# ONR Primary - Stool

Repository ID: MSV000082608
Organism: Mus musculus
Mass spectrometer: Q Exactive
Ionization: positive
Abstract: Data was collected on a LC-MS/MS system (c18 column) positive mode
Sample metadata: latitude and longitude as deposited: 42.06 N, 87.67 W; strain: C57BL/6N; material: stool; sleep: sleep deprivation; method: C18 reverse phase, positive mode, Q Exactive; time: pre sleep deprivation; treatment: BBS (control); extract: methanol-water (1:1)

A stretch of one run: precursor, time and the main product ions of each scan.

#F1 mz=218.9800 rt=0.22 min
M/Z | 84.9597 | 116.9881 | 134.9986 | 144.9831 | 153.0093 | 154.9670 | 162.9936 | 172.9779 | 182.9612 | 190.9885 | 191.9893 | 200.9727 | 201.9736 | 218.9835
Relative | 3 | 1 | 3 | 1 | 1 | 1 | 3 | 3 | 1 | 20 | 2 | 19 | 2 | 100

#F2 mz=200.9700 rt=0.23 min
M/Z | 84.9597 | 102.9701 | 116.9881 | 134.9986 | 141.1019 | 144.9830 | 153.0092 | 162.9936 | 163.9943 | 172.9778 | 190.9884 | 191.9893 | 200.9726
Relative | 15 | 2 | 6 | 23 | 3 | 5 | 8 | 26 | 2 | 16 | 100 | 10 | 27

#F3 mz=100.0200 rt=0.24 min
M/Z | 56.9652 | 58.9537 | 58.9982 | 59.9409 | 59.9545 | 59.9990 | 71.9521 | 72.0446 | 76.9640 | 77.0085 | 78.0093 | 82.0138 | 83.0145 | 95.0188
Relative | 12 | 73 | 88 | 4 | 4 | 5 | 6 | 7 | 4 | 54 | 3 | 100 | 4 | 8

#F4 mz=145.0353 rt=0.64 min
M/Z | 72.0810 | 78.9970 | 84.9598 | 85.0286 | 97.0077 | 98.0964 | 100.0216 | 113.0291 | 117.0693 | 122.0192 | 126.0374
Relative | 3 | 3 | 17 | 3 | 7 | 2 | 2 | 8 | 2 | 100 | 9

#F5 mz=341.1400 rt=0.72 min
M/Z | 56.0717 | 110.0710 | 156.0773 | 242.0340
Relative | 56 | 86 | 100 | 92

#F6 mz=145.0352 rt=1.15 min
M/Z | 56.9654 | 71.9522 | 84.9598 | 97.0078 | 98.0604 | 102.9703 | 104.0092 | 118.0648 | 121.9663 | 122.0191 | 126.9553
Relative | 3 | 3 | 21 | 8 | 7 | 2 | 3 | 2 | 3 | 100 | 3

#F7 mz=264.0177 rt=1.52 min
M/Z | 120.0805 | 207.9058 | 218.0122 | 220.0306 | 236.0233 | 264.0190
Relative | 28 | 32 | 38 | 33 | 31 | 100

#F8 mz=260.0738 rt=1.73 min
M/Z | 120.0446 | 141.0658 | 150.0606 | 217.0965 | 232.1077 | 260.0743
Relative | 8 | 17 | 3 | 5 | 5 | 100

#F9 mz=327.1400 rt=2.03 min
M/Z | 62.8836 | 73.9647 | 84.0809 | 105.9258 | 113.1332 | 327.1415
Relative | 6 | 6 | 9 | 6 | 7 | 100

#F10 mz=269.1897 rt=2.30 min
M/Z | 52.9478 | 67.0546 | 84.0809 | 110.0717 | 159.1187 | 183.1170 | 209.1532 | 251.1240 | 251.1803 | 269.1892
Relative | 5 | 6 | 13 | 12 | 7 | 7 | 8 | 8 | 12 | 100

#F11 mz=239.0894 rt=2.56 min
M/Z | 84.0810 | 128.9814 | 144.0806 | 239.0891
Relative | 4 | 3 | 12 | 100

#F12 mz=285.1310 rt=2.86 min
M/Z | 70.0654 | 81.0699 | 84.0807 | 247.1664 | 268.9798 | 285.1306
Relative | 9 | 5 | 13 | 6 | 6 | 100

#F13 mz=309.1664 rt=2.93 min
M/Z | 55.0546 | 69.0696 | 81.0698 | 84.0804 | 93.0696 | 107.0846 | 133.1003 | 136.0611 | 145.0998 | 273.1808 | 291.1196 | 291.1537 | 291.1934 | 309.1651
Relative | 3 | 2 | 3 | 3 | 3 | 2 | 3 | 3 | 3 | 3 | 3 | 3 | 2 | 100

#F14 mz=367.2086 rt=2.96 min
M/Z | 61.0496 | 84.0807 | 348.2150 | 367.2087
Relative | 2 | 5 | 2 | 100

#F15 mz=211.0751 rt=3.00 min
M/Z | 55.0547 | 69.0340 | 70.0654 | 81.0334 | 81.0700 | 83.0861 | 84.0813 | 91.0544 | 97.0648 | 155.0860 | 183.0808 | 193.1232 | 202.9455 | 211.0754
Relative | 10 | 8 | 8 | 19 | 8 | 7 | 9 | 8 | 11 | 14 | 16 | 10 | 7 | 100

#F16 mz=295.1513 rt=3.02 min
M/Z | 84.0810 | 91.9136 | 183.2185 | 187.2065 | 206.1174 | 277.1405 | 295.1490
Relative | 9 | 5 | 4 | 4 | 5 | 14 | 100

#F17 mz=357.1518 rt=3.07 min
M/Z | 70.0653 | 90.9269 | 119.0857 | 127.0935 | 130.0857 | 265.1049 | 270.2073 | 279.1364 | 357.1511
Relative | 6 | 4 | 5 | 5 | 5 | 16 | 6 | 5 | 100

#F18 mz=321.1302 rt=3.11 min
M/Z | 84.0808 | 88.0906 | 91.0535 | 109.1013 | 136.9651 | 148.0732 | 183.7991 | 289.1383 | 303.1609 | 321.1311
Relative | 8 | 5 | 7 | 7 | 6 | 6 | 6 | 8 | 12 | 100

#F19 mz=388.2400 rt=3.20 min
M/Z | 84.0808 | 91.9109 | 166.8859 | 188.1278 | 216.1611
Relative | 45 | 40 | 51 | 54 | 100

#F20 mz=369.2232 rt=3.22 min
M/Z | 84.0804 | 121.9732 | 130.0869 | 303.8554 | 304.7724 | 369.2246
Relative | 12 | 6 | 7 | 6 | 7 | 100

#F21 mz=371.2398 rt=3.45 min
M/Z | 54.9448 | 84.0806 | 91.9106 | 145.1016 | 371.2407
Relative | 1 | 1 | 1 | 1 | 100

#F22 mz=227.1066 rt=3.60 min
M/Z | 55.0548 | 84.0806 | 157.1006 | 171.1171 | 183.1166 | 185.0949 | 199.1121 | 199.1488 | 209.1320 | 224.8815 | 227.1062
Relative | 4 | 5 | 7 | 7 | 5 | 5 | 5 | 5 | 6 | 5 | 100

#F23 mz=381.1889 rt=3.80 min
M/Z | 60.9701 | 84.0808 | 92.9288 | 167.1437 | 177.0548 | 363.1772 | 363.2202
Relative | 33 | 80 | 41 | 38 | 100 | 73 | 53

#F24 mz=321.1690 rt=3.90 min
M/Z | 67.0547 | 85.0649 | 103.8505 | 109.1019 | 136.0613 | 141.8507 | 145.1019 | 151.0753 | 174.1068 | 269.0348 | 275.1675 | 303.1588 | 303.1953 | 321.1673
Relative | 22 | 24 | 22 | 25 | 23 | 22 | 26 | 29 | 26 | 25 | 24 | 38 | 52 | 100

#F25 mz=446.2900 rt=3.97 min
M/Z | 56.0499 | 67.0545 | 81.0697 | 91.9141 | 95.0854 | 102.0550 | 104.0527 | 118.0862 | 124.0760 | 133.0317 | 135.0797 | 136.0620 | 150.0580 | 439.4454
Relative | 3 | 3 | 3 | 2 | 5 | 3 | 12 | 100 | 3 | 22 | 2 | 31 | 32 | 2

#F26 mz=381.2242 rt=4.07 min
M/Z | 91.9123 | 147.8243 | 269.8762 | 381.2270
Relative | 8 | 6 | 7 | 100

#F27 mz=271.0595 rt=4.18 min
M/Z | 84.0812 | 92.0118 | 116.0772 | 153.0188 | 157.1007 | 175.1491 | 215.0707 | 253.1965 | 271.0597
Relative | 3 | 2 | 2 | 4 | 3 | 3 | 3 | 6 | 100

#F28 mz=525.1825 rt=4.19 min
M/Z | 54.9805 | 220.1678 | 251.2151 | 421.2534 | 427.2148 | 445.2249 | 525.1843
Relative | 6 | 6 | 6 | 6 | 93 | 100 | 22

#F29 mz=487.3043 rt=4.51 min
M/Z | 107.0858 | 119.0857 | 133.1014 | 145.1016 | 149.0962 | 159.1166 | 161.1329 | 171.1167 | 173.1330 | 185.1332 | 187.1485 | 465.2486 | 469.2916 | 487.3012
Relative | 15 | 23 | 31 | 15 | 31 | 29 | 24 | 15 | 40 | 14 | 30 | 15 | 14 | 100

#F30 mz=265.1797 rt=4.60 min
M/Z | 55.0548 | 67.0546 | 69.0705 | 81.0701 | 93.0702 | 95.0855 | 107.0859 | 109.1015 | 139.0751 | 145.1017 | 153.0909 | 201.1643 | 247.1713 | 265.1774
Relative | 9 | 32 | 9 | 40 | 11 | 63 | 18 | 23 | 100 | 9 | 60 | 17 | 9 | 52

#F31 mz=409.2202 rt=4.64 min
M/Z | 52.9336 | 81.0701 | 91.0540 | 95.0860 | 97.8697 | 107.0857 | 109.1017 | 121.1011 | 211.1467 | 266.1111 | 409.2156
Relative | 4 | 10 | 6 | 8 | 5 | 9 | 8 | 11 | 8 | 6 | 100

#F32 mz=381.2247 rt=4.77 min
M/Z | 72.0177 | 81.9684 | 84.0808 | 95.0855 | 147.0618 | 159.1165 | 216.8498 | 252.0902 | 357.2597 | 381.2226
Relative | 4 | 5 | 6 | 8 | 4 | 6 | 5 | 5 | 7 | 100

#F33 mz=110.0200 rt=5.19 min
M/Z | 67.0545 | 72.9374 | 77.9989 | 81.0700 | 86.0064 | 87.0041 | 88.0043 | 90.9476 | 96.0091
Relative | 9 | 6 | 23 | 4 | 3 | 100 | 3 | 5 | 10

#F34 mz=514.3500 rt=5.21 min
M/Z | 91.9142 | 204.9552 | 273.2640 | 319.3614 | 431.1425 | 446.1825 | 450.2645 | 467.9141 | 484.3471 | 514.3531
Relative | 2 | 3 | 3 | 3 | 3 | 3 | 4 | 3 | 4 | 100

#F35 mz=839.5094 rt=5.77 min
M/Z | 91.9100 | 91.9147 | 100.9484 | 229.9962 | 407.1668 | 409.1821 | 411.1977 | 412.2009 | 427.1916 | 428.2008 | 429.2081 | 430.2097 | 446.2070 | 447.2166
Relative | 3 | 2 | 2 | 2 | 3 | 21 | 100 | 11 | 5 | 4 | 83 | 11 | 3 | 11

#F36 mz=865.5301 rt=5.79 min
M/Z | 80.9479 | 82.9452 | 101.9108 | 151.1233 | 357.2761 | 437.2623 | 473.2431
Relative | 100 | 16 | 7 | 7 | 9 | 13 | 26

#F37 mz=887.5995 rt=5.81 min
M/Z | 91.9120 | 158.1048 | 164.0853 | 196.1338 | 202.9012 | 413.2646 | 414.2686 | 429.2297 | 447.2417 | 495.3075 | 495.3729 | 496.3113 | 514.3961
Relative | 7 | 4 | 4 | 4 | 6 | 7 | 6 | 4 | 17 | 100 | 6 | 22 | 4

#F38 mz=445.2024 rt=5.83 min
M/Z | 81.0701 | 425.1778 | 427.1955 | 445.2025
Relative | 6 | 25 | 10 | 100

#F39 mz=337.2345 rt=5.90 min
M/Z | 64.0617 | 107.0852 | 209.1326 | 319.2424 | 337.2325
Relative | 3 | 3 | 13 | 5 | 100

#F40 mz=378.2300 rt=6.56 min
M/Z | 198.9675 | 227.1974 | 243.0897 | 254.1981 | 284.9858 | 319.1939 | 337.1069 | 337.2049 | 342.6863 | 355.2150
Relative | 5 | 5 | 25 | 5 | 5 | 36 | 7 | 100 | 4 | 34

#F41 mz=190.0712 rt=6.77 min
M/Z | 121.0285 | 149.0234 | 149.0445 | 150.0266 | 151.0241 | 167.0554 | 168.0565 | 169.0346
Relative | 4 | 93 | 38 | 4 | 13 | 100 | 6 | 42

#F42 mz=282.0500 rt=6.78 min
M/Z | 50.0652 | 73.0471 | 73.9560 | 91.0574 | 95.0857 | 185.8790 | 266.9992
Relative | 22 | 40 | 33 | 53 | 27 | 30 | 100

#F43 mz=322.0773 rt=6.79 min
M/Z | 281.0509 | 283.0304 | 299.0612 | 300.0616
Relative | 10 | 11 | 100 | 10

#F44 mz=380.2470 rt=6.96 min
M/Z | 134.1228 | 271.9163 | 321.2098 | 322.2168 | 338.1856 | 339.2208 | 340.2265 | 356.1974 | 357.2307 | 380.2505
Relative | 3 | 3 | 55 | 4 | 4 | 100 | 6 | 4 | 51 | 4

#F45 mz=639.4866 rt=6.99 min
M/Z | 80.0608 | 90.0439 | 153.0655 | 228.2285 | 321.2090 | 339.2207 | 340.2238 | 357.2307 | 359.4279 | 420.6530
Relative | 5 | 5 | 5 | 5 | 55 | 100 | 7 | 58 | 6 | 7

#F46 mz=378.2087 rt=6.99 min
M/Z | 140.9995 | 228.9920 | 237.0568 | 271.0995 | 333.1501 | 335.1653 | 337.1824 | 338.1856 | 353.0782 | 355.1923
Relative | 3 | 2 | 2 | 3 | 5 | 41 | 100 | 11 | 3 | 43

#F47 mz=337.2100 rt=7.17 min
M/Z | 81.0706 | 128.0485 | 188.0447 | 253.0378
Relative | 76 | 91 | 98 | 100

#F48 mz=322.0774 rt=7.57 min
M/Z | 266.9994 | 281.0499 | 283.0298 | 299.0612 | 300.0611
Relative | 3 | 12 | 14 | 100 | 11

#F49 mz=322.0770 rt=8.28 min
M/Z | 91.9142 | 266.9981 | 281.0506 | 283.0294 | 299.0610 | 300.0622
Relative | 4 | 5 | 15 | 20 | 100 | 14

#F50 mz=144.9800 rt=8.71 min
M/Z | 62.9294 | 103.9554 | 121.9660 | 144.9820
Relative | 18 | 10 | 100 | 3

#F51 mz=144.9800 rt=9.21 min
M/Z | 62.9295 | 103.9556 | 120.9650 | 121.9661 | 144.9825
Relative | 21 | 10 | 2 | 100 | 3

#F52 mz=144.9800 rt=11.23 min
M/Z | 62.9294 | 63.0582 | 103.9554 | 121.9660
Relative | 21 | 2 | 13 | 100

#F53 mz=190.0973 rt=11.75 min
M/Z | 66.0341 | 84.0446 | 100.1260 | 107.0602 | 108.0554 | 121.0762 | 125.0709 | 148.0866 | 149.0711 | 149.0823 | 163.0989 | 172.0866 | 173.0823 | 190.0959
Relative | 4 | 8 | 2 | 32 | 4 | 2 | 23 | 31 | 4 | 11 | 2 | 17 | 9 | 100

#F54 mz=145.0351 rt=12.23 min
M/Z | 62.9294 | 78.9973 | 84.9598 | 97.0076 | 102.9702 | 103.9556 | 104.0085 | 121.9661 | 122.0192
Relative | 6 | 2 | 12 | 8 | 2 | 2 | 3 | 28 | 100
